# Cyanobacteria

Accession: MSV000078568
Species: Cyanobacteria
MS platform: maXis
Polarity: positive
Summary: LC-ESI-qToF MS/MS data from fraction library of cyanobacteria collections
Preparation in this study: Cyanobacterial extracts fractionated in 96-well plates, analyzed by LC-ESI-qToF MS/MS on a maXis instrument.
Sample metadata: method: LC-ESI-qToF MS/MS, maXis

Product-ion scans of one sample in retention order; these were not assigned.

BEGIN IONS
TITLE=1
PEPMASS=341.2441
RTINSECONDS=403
207.100 100
296.924 63
172.129 62
297.971 62
105.070 60
168.059 53
268.982 48
297.003 48
145.105 47
191.109 46
END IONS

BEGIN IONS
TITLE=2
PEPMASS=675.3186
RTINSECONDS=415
349.178 100
350.180 22
351.185 17
263.940 9
346.147 9
349.086 8
554.982 8
226.958 8
352.175 7
673.433 7
END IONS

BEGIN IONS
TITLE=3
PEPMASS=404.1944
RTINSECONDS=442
213.076 100
337.240 96
206.049 85
302.213 85
364.182 85
259.150 81
259.105 79
242.070 77
291.207 77
217.042 73
END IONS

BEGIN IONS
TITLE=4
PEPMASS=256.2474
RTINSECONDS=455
158.032 100
224.208 90
103.076 87
232.918 86
222.910 79
254.218 76
147.960 75
179.139 73
190.125 73
184.982 71
END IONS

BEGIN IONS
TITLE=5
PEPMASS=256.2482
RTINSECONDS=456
102.095 100
232.020 67
142.962 65
234.830 65
114.091 63
212.919 63
87.004 62
186.181 62
196.805 62
176.118 60
END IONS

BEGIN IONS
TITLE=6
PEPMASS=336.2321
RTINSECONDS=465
224.128 100
225.130 22
195.091 20
109.102 16
150.095 13
254.259 12
153.110 11
257.267 11
258.280 11
137.101 10
END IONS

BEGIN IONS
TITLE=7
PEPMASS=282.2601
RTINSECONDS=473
265.252 100
247.241 86
114.092 66
184.172 55
170.152 48
142.122 47
128.108 46
248.248 42
156.141 42
149.133 40
END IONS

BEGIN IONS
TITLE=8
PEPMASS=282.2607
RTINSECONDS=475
247.243 100
265.250 84
109.098 74
156.145 73
71.046 56
266.256 52
206.124 50
156.179 49
97.066 48
125.099 47
END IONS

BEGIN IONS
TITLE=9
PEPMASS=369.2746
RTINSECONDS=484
142.005 100
266.991 98
254.872 90
288.693 80
146.984 75
163.147 75
235.795 75
294.091 75
180.931 69
155.081 68
END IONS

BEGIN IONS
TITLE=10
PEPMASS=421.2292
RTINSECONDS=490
309.130 100
153.054 60
149.025 49
171.068 49
220.946 44
354.862 43
334.906 42
226.955 41
419.255 41
122.947 40
END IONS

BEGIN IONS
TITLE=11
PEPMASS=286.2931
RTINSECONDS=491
220.936 100
284.296 66
236.158 60
130.131 55
268.303 52
243.149 48
109.036 47
246.944 47
268.258 47
176.065 45
END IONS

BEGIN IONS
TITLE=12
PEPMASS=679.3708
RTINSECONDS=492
677.448 100
485.027 78
336.948 75
379.278 70
498.914 70
417.948 67
675.822 66
277.138 63
268.137 61
280.974 61
END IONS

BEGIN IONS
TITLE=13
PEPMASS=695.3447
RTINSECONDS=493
424.893 100
288.921 94
214.161 72
158.959 70
218.082 60
352.899 60
556.864 60
377.184 58
140.954 56
226.957 56
END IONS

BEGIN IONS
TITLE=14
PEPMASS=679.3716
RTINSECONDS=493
401.250 100
173.149 98
670.509 98
472.933 91
218.099 81
158.966 78
466.534 78
621.491 78
677.454 78
216.925 76
END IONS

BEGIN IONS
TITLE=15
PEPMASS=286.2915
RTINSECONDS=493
243.233 100
220.933 87
284.330 81
203.010 79
198.868 69
269.305 69
284.292 68
97.101 66
129.073 66
144.109 65
END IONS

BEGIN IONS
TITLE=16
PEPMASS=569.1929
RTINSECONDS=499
226.950 100
430.906 74
362.929 68
133.067 58
289.932 57
517.211 49
172.092 46
288.930 46
415.243 45
504.329 44
END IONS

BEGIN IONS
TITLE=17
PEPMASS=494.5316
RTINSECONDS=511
288.926 100
226.956 94
356.912 59
446.180 38
455.325 38
215.150 35
492.379 31
220.946 29
337.713 29
158.959 28
END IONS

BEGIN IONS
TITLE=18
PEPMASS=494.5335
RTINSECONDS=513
288.926 100
158.963 57
381.300 57
218.108 54
220.933 54
226.943 53
292.905 53
274.804 48
353.653 47
333.211 44
END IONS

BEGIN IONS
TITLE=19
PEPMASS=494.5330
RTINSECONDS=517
226.948 100
288.927 99
468.194 47
469.936 45
492.762 45
415.255 43
118.092 40
372.840 40
425.139 40
440.137 40
END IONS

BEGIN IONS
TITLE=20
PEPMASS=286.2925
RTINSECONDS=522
284.297 100
225.979 44
168.028 35
176.874 35
261.900 35
164.117 35
207.168 34
188.086 32
END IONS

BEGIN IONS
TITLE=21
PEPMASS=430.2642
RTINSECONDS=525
226.951 100
262.141 49
395.750 48
427.296 47
359.986 39
158.963 38
318.175 38
352.896 37
366.076 37
182.202 36
END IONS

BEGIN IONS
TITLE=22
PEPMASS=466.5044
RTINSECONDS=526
428.375 100
242.854 95
270.305 95
462.822 93
330.920 91
418.196 91
463.444 91
214.916 89
310.705 89
323.763 89
END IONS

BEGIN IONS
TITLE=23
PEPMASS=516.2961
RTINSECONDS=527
202.126 100
248.128 88
184.885 66
344.180 55
268.098 48
300.242 47
255.908 46
228.083 45
139.072 42
230.118 42
END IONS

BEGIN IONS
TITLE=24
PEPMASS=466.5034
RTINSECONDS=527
464.302 100
463.302 70
273.149 64
384.933 64
208.062 55
142.154 53
464.348 53
208.036 52
448.687 51
233.867 49
END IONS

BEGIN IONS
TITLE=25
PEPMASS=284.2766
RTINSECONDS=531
177.168 100
114.119 98
281.846 96
213.236 94
204.988 90
212.202 90
218.223 90
137.110 86
243.910 86
205.128 84
END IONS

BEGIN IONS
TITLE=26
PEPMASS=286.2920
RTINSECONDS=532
284.297 100
210.187 18
224.143 18
262.164 18
165.164 17
101.061 15
113.130 15
235.892 15
215.898 14
220.936 14
END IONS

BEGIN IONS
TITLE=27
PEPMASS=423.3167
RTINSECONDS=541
288.924 100
226.950 65
381.232 61
369.786 60
76.906 58
284.199 54
421.376 54
217.200 53
421.196 52
360.212 51
END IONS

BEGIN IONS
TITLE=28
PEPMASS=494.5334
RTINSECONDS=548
226.951 100
288.928 83
491.329 71
381.296 70
277.167 69
433.875 60
133.087 58
320.858 53
344.043 53
409.858 53
END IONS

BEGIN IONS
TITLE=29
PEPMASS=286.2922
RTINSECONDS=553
284.295 100
220.930 28
184.931 25
156.891 23
284.329 23
185.877 20
109.102 20
230.223 20
148.001 18
189.161 18
END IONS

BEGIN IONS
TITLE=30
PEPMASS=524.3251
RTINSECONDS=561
522.597 100
522.551 13
390.758 13
225.073 11
281.949 11
386.204 10
243.177 10
272.203 10
482.334 10
226.952 9
END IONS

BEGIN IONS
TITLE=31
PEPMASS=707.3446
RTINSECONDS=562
226.951 100
672.406 57
676.557 53
320.228 50
496.574 49
704.784 45
705.468 44
462.280 43
487.779 43
337.851 42
END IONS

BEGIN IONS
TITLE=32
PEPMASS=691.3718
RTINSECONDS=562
652.466 100
214.086 97
549.366 85
621.238 81
362.919 80
184.885 76
270.970 76
469.190 76
280.898 73
158.959 71
END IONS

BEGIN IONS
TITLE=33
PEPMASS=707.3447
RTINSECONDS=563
703.448 100
468.492 94
242.926 88
227.964 74
430.921 73
301.181 71
424.899 71
312.149 68
195.147 67
672.943 66
END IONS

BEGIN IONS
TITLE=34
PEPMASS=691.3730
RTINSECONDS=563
333.196 100
430.904 98
683.954 91
687.962 89
370.887 87
158.960 85
238.935 83
689.479 83
472.892 81
475.076 81
END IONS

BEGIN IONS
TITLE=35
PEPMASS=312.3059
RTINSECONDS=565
163.151 100
310.137 98
310.218 92
242.923 82
130.119 79
206.939 79
201.103 75
148.176 74
194.203 70
87.017 67
END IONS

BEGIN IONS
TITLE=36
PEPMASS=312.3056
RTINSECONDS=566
310.315 100
92.050 89
173.010 89
307.134 89
231.172 88
273.930 88
190.145 79
238.126 77
175.949 75
223.065 74
END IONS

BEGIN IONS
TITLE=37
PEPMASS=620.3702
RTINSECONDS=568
263.132 100
226.951 71
617.418 62
617.587 61
617.927 56
618.427 56
418.872 53
294.952 51
617.518 51
617.466 50
END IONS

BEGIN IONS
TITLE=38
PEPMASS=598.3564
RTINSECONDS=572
595.916 100
596.415 98
226.958 82
498.279 64
595.355 59
298.167 56
235.132 55
288.932 52
541.886 52
596.592 52
END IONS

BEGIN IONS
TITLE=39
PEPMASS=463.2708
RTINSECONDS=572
226.947 100
401.246 58
423.058 53
399.199 52
365.160 51
268.995 49
325.029 49
220.094 47
200.116 46
349.313 44
END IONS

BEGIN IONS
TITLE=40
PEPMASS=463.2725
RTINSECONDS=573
242.281 100
249.128 100
290.929 98
295.995 98
349.308 94
305.229 92
143.029 88
175.150 88
281.856 84
348.811 80
END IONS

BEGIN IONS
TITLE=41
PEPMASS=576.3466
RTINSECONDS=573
574.406 100
573.423 82
574.366 70
442.862 63
560.821 55
177.115 54
199.132 54
439.895 51
565.899 50
508.885 49
END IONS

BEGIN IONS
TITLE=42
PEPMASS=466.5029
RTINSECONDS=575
463.301 100
464.308 65
226.952 41
242.291 26
268.310 23
435.078 22
458.218 21
334.816 20
220.782 19
401.237 19
END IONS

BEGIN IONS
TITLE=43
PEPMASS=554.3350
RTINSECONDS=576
552.384 100
551.349 97
543.374 91
543.883 61
552.423 60
528.524 44
404.909 42
239.057 37
177.110 37
464.516 37
END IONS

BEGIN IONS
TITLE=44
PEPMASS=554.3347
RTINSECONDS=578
543.388 100
525.810 79
264.134 76
551.348 69
336.926 67
552.164 64
247.125 56
490.768 56
195.072 55
226.954 55
END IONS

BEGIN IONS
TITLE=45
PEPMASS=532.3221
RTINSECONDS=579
226.952 100
465.212 70
529.882 69
235.134 66
336.254 50
529.374 49
496.311 45
380.297 43
502.306 42
521.884 42
END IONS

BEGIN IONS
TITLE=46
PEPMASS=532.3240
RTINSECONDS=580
529.379 100
463.300 77
158.964 61
416.277 49
453.768 49
530.372 47
465.309 46
522.867 44
523.384 44
210.116 43
END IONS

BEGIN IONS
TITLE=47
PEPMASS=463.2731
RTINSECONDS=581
400.244 100
242.285 85
242.971 85
408.014 85
460.150 80
218.917 78
461.277 78
279.215 75
320.808 75
216.163 73
END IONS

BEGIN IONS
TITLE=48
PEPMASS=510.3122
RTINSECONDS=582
508.578 100
133.085 8
254.138 8
329.330 8
166.103 7
239.032 7
384.715 7
210.114 7
262.909 7
499.353 7
END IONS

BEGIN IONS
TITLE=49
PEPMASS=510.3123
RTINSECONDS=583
508.583 100
508.354 21
499.864 16
507.876 15
166.093 13
232.129 12
292.234 12
339.213 12
214.155 12
377.228 11
END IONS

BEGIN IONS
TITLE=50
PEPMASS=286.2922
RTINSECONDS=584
220.939 100
232.873 87
217.051 58
215.901 56
261.907 55
245.885 54
252.868 53
243.885 51
248.250 49
210.886 48
END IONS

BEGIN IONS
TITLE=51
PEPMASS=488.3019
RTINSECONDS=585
477.844 100
352.811 87
425.386 79
477.342 78
304.232 76
352.900 76
221.134 73
485.364 71
301.893 70
422.244 70
END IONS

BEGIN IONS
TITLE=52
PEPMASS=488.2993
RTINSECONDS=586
477.847 100
486.338 70
226.953 68
160.970 64
460.420 57
216.925 52
338.653 52
420.789 52
343.667 50
478.350 50
END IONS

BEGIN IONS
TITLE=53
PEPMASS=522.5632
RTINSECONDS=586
488.331 100
519.350 46
156.956 42
210.120 37
184.891 32
497.585 30
488.836 28
288.957 27
385.227 27
389.147 27
END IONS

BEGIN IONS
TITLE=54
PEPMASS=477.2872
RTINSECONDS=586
153.057 100
134.861 34
474.796 34
339.114 33
387.453 33
166.091 32
301.897 32
306.179 32
344.808 32
413.250 32
END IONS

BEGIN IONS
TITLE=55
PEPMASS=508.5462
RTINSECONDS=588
505.349 100
272.999 69
256.309 68
506.343 59
203.856 56
245.164 55
129.999 53
253.295 53
297.000 51
370.837 51
END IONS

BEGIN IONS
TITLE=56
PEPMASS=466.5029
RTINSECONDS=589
226.954 100
204.009 57
186.983 43
412.837 43
242.293 40
213.044 39
240.272 38
262.922 36
413.740 34
464.396 33
END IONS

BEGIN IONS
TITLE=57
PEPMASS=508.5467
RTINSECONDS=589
226.955 100
144.074 91
422.448 87
256.307 85
505.294 80
306.935 78
312.335 78
433.043 78
227.958 75
506.401 73
END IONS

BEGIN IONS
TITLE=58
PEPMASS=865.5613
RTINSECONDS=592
226.952 100
592.807 49
388.852 47
320.853 43
796.790 38
569.811 31
294.938 30
778.999 30
233.183 27
484.794 27
END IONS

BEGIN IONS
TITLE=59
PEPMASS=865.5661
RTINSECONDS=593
477.321 100
226.952 78
795.567 69
791.699 66
478.321 65
320.866 63
456.847 63
559.149 63
250.934 61
242.938 60
END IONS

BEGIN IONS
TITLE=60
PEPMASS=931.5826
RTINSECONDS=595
477.320 100
478.323 36
171.063 11
365.189 11
479.332 10
153.055 10
226.950 10
487.906 7
430.158 6
417.306 6
END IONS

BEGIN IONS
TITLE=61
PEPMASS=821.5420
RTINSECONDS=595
226.952 100
477.324 76
703.907 50
378.898 49
316.185 48
362.957 46
811.154 45
200.872 44
323.259 42
334.196 42
END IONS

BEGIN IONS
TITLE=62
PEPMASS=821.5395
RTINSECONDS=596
226.948 100
430.919 68
812.611 45
211.201 43
228.969 43
325.123 42
328.000 42
392.878 42
286.173 42
302.731 41
END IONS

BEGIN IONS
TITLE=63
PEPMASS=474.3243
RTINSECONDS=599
472.339 100
471.325 72
171.068 53
360.320 52
471.271 51
471.370 51
165.973 50
472.494 50
472.529 50
153.052 48
END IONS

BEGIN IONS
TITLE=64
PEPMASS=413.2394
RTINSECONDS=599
410.467 100
411.472 79
301.136 28
381.075 22
328.779 19
329.237 19
371.168 18
254.821 18
411.194 18
189.019 17
END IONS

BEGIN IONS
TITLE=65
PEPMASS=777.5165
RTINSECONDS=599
413.272 100
391.277 65
226.951 58
211.068 41
288.917 39
743.709 38
391.188 38
549.954 36
441.295 35
522.598 35
END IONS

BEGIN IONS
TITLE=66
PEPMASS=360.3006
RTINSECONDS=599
158.966 100
226.951 100
313.223 65
311.917 53
193.082 49
318.315 48
358.253 48
358.377 46
358.139 42
END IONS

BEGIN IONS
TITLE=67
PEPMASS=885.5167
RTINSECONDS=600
495.301 100
413.267 45
496.303 34
494.565 17
414.269 11
495.573 11
497.308 6
END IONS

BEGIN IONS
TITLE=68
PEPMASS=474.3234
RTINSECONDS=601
417.257 100
361.195 82
305.133 65
249.067 54
418.257 39
413.270 22
360.330 21
362.195 19
471.339 17
306.140 17
END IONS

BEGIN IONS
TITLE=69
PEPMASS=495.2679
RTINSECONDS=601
226.952 100
414.263 78
158.966 63
413.267 57
360.322 51
159.009 47
493.349 45
454.375 40
362.924 36
281.054 33
END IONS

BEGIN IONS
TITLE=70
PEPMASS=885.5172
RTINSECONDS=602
495.300 100
494.565 61
413.267 42
495.568 29
496.304 29
414.266 12
496.568 8
158.964 7
497.302 7
411.476 7
END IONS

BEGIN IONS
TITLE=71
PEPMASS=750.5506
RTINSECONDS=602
413.266 100
414.269 22
709.378 10
301.139 8
711.378 7
189.014 5
302.144 4
END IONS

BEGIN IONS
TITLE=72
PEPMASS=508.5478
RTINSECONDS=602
226.951 100
268.303 53
329.233 50
184.879 49
426.864 47
469.803 47
485.297 46
242.919 45
235.764 43
356.381 43
END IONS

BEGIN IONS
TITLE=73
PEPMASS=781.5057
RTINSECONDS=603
391.282 100
413.267 96
414.269 20
392.285 17
301.139 11
226.950 7
393.285 6
416.273 6
279.158 5
END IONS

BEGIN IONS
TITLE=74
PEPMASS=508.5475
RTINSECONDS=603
506.557 100
441.766 88
213.160 84
413.260 83
419.340 83
492.576 83
226.953 81
135.000 79
301.129 79
447.347 79
END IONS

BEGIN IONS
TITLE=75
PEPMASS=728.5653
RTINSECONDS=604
391.282 100
392.284 29
393.292 11
158.962 8
592.806 6
320.865 6
END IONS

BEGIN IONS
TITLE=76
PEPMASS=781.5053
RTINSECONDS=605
413.267 100
391.281 85
414.270 32
392.288 30
301.141 14
226.954 7
778.568 6
431.285 6
392.234 5
393.285 5
END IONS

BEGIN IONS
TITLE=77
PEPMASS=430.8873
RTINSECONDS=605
226.952 100
391.283 91
392.284 16
109.103 12
176.982 12
110.106 10
362.930 10
158.886 9
429.236 9
158.965 8
END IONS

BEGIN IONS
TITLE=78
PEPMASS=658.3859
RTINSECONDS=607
274.149 100
246.151 98
374.157 96
598.401 89
226.956 76
486.283 74
184.890 63
547.305 56
656.532 55
229.147 49
END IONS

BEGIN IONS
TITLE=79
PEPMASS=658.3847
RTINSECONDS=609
486.279 100
598.406 85
274.143 83
246.148 76
310.163 75
292.156 68
426.269 62
150.128 51
546.306 46
487.281 44
END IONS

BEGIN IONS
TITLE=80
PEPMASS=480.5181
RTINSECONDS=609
478.320 100
477.318 95
477.977 83
393.998 80
445.275 73
477.268 71
369.718 67
265.144 65
413.263 65
432.802 64
END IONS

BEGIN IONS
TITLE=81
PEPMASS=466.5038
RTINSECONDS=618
354.101 100
222.979 83
378.046 71
298.796 67
266.880 65
210.172 60
333.207 59
385.180 59
149.058 56
448.401 56
END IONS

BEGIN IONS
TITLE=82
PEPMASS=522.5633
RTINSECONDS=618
320.867 100
158.964 74
519.313 66
270.311 65
520.580 64
284.290 62
475.106 62
249.911 61
185.896 59
184.888 58
END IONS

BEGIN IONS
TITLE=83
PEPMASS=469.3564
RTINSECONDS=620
466.534 100
467.534 91
466.320 27
466.817 18
467.286 15
270.328 14
332.821 14
235.122 13
268.965 13
317.307 13
END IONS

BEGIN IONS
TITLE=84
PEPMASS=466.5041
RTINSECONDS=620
463.795 100
239.106 93
176.110 91
447.415 90
134.095 86
208.005 74
263.141 74
333.835 72
463.311 71
448.405 69
END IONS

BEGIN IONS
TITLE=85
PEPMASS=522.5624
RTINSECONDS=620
184.892 100
520.574 72
388.851 55
454.855 53
288.919 50
271.206 47
200.950 44
216.931 44
252.876 44
197.168 42
END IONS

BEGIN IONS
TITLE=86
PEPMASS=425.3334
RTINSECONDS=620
342.723 100
380.864 98
360.353 96
423.307 96
263.119 90
422.501 88
423.208 82
58.043 80
288.919 80
288.875 76
END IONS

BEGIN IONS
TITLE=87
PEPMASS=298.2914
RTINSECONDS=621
184.888 100
128.113 35
169.157 27
130.128 26
185.128 26
252.881 25
169.823 24
282.280 23
158.964 22
245.809 22
END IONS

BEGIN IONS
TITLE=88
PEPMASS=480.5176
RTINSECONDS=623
478.300 100
381.373 73
399.271 73
307.155 72
225.055 69
253.001 69
175.050 67
229.267 67
303.822 66
413.261 66
END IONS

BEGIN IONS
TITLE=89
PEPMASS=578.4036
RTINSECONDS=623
576.385 100
158.967 72
456.874 68
371.166 66
306.895 64
535.346 62
254.275 58
242.930 55
388.845 55
184.890 54
END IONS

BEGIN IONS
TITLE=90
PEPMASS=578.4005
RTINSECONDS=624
576.389 100
242.938 77
226.946 63
371.154 62
503.860 62
466.276 58
158.967 57
503.315 57
576.233 57
576.356 56
END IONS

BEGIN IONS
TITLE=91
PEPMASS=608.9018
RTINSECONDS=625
606.437 100
601.436 61
282.303 60
322.166 59
158.966 55
226.952 55
606.484 54
606.656 50
388.884 49
200.960 44
END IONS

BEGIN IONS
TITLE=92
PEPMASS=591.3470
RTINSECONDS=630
589.394 100
479.253 60
589.480 58
184.891 54
270.898 40
555.821 35
336.995 34
479.284 34
195.069 32
425.238 32
END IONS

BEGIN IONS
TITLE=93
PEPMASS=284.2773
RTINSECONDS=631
262.003 100
95.086 94
200.979 90
274.072 83
147.994 81
266.289 75
268.300 75
END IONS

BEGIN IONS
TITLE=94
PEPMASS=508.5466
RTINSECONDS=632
226.951 100
256.297 87
439.152 86
371.165 75
306.892 74
270.313 71
374.877 70
312.121 69
363.875 66
242.926 65
END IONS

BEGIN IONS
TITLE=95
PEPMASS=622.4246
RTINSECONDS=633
430.927 100
112.059 71
352.899 71
362.919 68
413.400 68
602.086 66
200.965 63
340.349 62
242.941 60
136.863 58
END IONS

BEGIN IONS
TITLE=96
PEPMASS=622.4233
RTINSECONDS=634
619.426 100
226.979 51
243.127 46
472.913 45
158.966 44
284.928 42
620.408 42
590.026 41
457.844 40
520.611 37
END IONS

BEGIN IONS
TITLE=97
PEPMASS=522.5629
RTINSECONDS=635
520.402 100
191.107 29
184.890 28
250.144 26
251.146 24
278.140 24
135.048 23
139.933 22
270.316 21
226.955 20
END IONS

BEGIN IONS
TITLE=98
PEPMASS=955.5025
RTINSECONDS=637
226.952 100
953.743 65
953.550 45
910.808 37
359.209 35
840.890 35
952.776 35
482.807 35
907.753 35
776.119 34
END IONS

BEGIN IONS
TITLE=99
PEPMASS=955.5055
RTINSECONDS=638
296.005 100
953.525 95
305.187 93
451.305 90
592.349 90
936.929 90
294.942 80
935.723 80
430.907 78
867.249 76
END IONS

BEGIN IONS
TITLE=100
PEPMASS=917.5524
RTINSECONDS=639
415.176 100
471.242 72
749.428 69
527.301 66
750.430 33
693.367 32
472.241 30
731.414 28
528.301 24
675.347 18
END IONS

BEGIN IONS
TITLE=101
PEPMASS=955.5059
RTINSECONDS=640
430.911 100
362.928 91
944.945 67
953.547 65
925.590 63
315.230 59
394.821 58
227.955 56
736.901 54
498.922 53
END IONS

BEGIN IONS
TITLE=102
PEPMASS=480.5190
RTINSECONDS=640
441.303 100
410.366 71
410.169 66
448.739 64
366.904 63
167.046 62
228.267 62
421.206 62
317.136 59
478.292 59
END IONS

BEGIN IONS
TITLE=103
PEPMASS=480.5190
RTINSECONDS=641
477.517 100
399.112 96
445.271 96
442.303 90
278.930 87
369.191 87
186.890 85
317.141 85
217.116 83
174.934 81
END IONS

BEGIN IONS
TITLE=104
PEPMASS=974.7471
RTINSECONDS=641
226.952 100
702.865 27
294.943 20
158.966 19
838.843 18
770.840 16
430.912 15
362.925 15
298.917 13
494.565 13
END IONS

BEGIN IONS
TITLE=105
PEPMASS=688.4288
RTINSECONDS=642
251.092 100
686.453 40
631.413 38
269.101 33
519.293 30
233.078 29
685.425 26
223.097 20
308.150 19
187.075 18
END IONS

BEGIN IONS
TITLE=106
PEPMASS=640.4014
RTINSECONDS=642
638.465 100
226.953 85
362.928 60
158.968 52
242.929 49
603.415 49
349.986 48
638.662 48
344.298 47
378.906 47
END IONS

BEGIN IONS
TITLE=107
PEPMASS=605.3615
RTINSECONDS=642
603.415 100
225.078 77
493.276 56
226.954 55
179.071 43
381.155 43
151.076 39
377.033 39
336.932 34
431.260 33
END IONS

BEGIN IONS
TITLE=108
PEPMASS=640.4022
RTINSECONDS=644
638.690 100
283.259 75
604.422 59
638.458 58
222.115 52
160.796 51
185.134 51
272.200 51
507.124 49
370.940 44
END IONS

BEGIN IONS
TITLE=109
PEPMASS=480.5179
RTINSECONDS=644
478.283 100
407.352 79
256.262 66
415.007 66
477.342 65
377.172 62
436.978 60
470.942 60
230.232 57
478.791 57
END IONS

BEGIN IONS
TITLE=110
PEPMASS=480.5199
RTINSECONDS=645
441.297 100
158.961 43
316.216 38
226.961 36
442.294 34
226.997 34
342.215 34
415.044 34
242.922 33
416.789 33
END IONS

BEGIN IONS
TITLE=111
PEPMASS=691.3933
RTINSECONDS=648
688.476 100
251.091 52
689.475 33
576.350 21
205.086 21
233.083 21
516.335 17
519.287 17
628.454 16
632.425 16
END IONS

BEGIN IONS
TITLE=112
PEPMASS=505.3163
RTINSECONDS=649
184.888 100
503.396 81
502.488 68
226.949 67
299.133 65
502.342 65
306.907 57
388.844 57
320.798 56
364.152 52
END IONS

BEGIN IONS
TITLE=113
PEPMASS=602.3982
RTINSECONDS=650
225.077 100
433.257 88
207.067 75
226.952 50
179.072 50
545.383 44
490.312 39
161.061 33
600.427 26
189.054 25
END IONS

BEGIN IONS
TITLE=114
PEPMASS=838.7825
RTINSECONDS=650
226.953 100
430.920 29
158.967 28
702.859 23
566.892 23
362.928 17
227.961 12
431.934 11
498.897 11
605.405 10
END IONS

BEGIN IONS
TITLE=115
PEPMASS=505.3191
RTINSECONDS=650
502.497 100
503.520 77
439.155 75
184.892 68
252.877 62
320.866 54
337.157 48
487.764 46
503.447 45
381.207 43
END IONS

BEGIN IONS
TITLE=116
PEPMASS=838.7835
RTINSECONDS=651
226.950 100
430.914 36
566.887 35
362.929 31
634.879 30
702.869 26
158.967 20
215.956 13
770.853 12
365.117 12
END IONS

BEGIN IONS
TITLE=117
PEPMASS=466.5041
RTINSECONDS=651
464.517 100
427.025 84
307.151 79
463.512 79
357.160 76
227.951 74
464.309 74
430.921 73
226.959 71
242.284 71
END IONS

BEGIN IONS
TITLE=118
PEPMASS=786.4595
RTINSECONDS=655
226.949 100
726.479 64
346.170 53
614.367 34
347.172 33
300.159 27
420.247 27
318.168 26
554.342 26
726.565 25
END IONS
